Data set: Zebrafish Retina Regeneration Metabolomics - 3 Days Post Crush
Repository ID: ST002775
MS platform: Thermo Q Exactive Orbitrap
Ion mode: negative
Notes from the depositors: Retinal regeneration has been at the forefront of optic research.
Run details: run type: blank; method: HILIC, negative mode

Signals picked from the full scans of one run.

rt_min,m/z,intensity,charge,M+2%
5.52,162.019,8.8e4,-,-
5.52,221.053,6.2e4,-,-
5.52,158.942,6.0e4,-,-
5.52,206.010,5.8e4,-,-
5.52,280.935,3.8e4,-,-
5.52,403.001,3.6e4,-,-
5.52,263.013,3.5e4,-,-
5.52,516.936,3.1e4,-,-
5.52,92.974,2.9e4,-,-
5.52,175.934,2.7e4,-,-
5.54,418.968,1.5e5,-,-
5.54,201.013,9.8e4,-,-
5.54,88.003,8.6e4,-,-
5.54,198.038,4.7e4,-,-
5.54,560.938,4.1e4,-,-
5.54,116.071,4.1e4,-,-
5.54,183.102,3.7e4,-,-
5.54,210.038,3.2e4,-,-
5.54,138.030,2.8e4,-,-
5.54,116.941,2.2e4,-,-
5.56,358.947,1.4e5,-,-
5.56,578.895,4.1e4,-,-
5.56,179.071,3.2e4,-,-
5.58,500.917,9.6e4,-,-
5.58,478.935,9.4e4,-,-
5.58,474.909,5.1e4,-,-
5.58,159.986,5.0e4,-,-
5.58,660.898,3.3e4,-,-
5.58,152.043,2.3e4,-,-
5.59,99.005,2.4e5,-,-
5.59,418.914,1.1e5,-,-
5.59,582.920,6.6e4,-,-
5.59,129.975,5.6e4,-,-
5.59,88.039,4.1e4,-,-
5.61,97.040,2.0e5,-,-
5.61,104.024,1.4e5,-,-
5.61,440.950,1.1e5,-,-
5.61,500.971,7.0e4,-,-
5.61,157.011,5.6e4,-,-
5.61,223.014,3.8e4,-,-
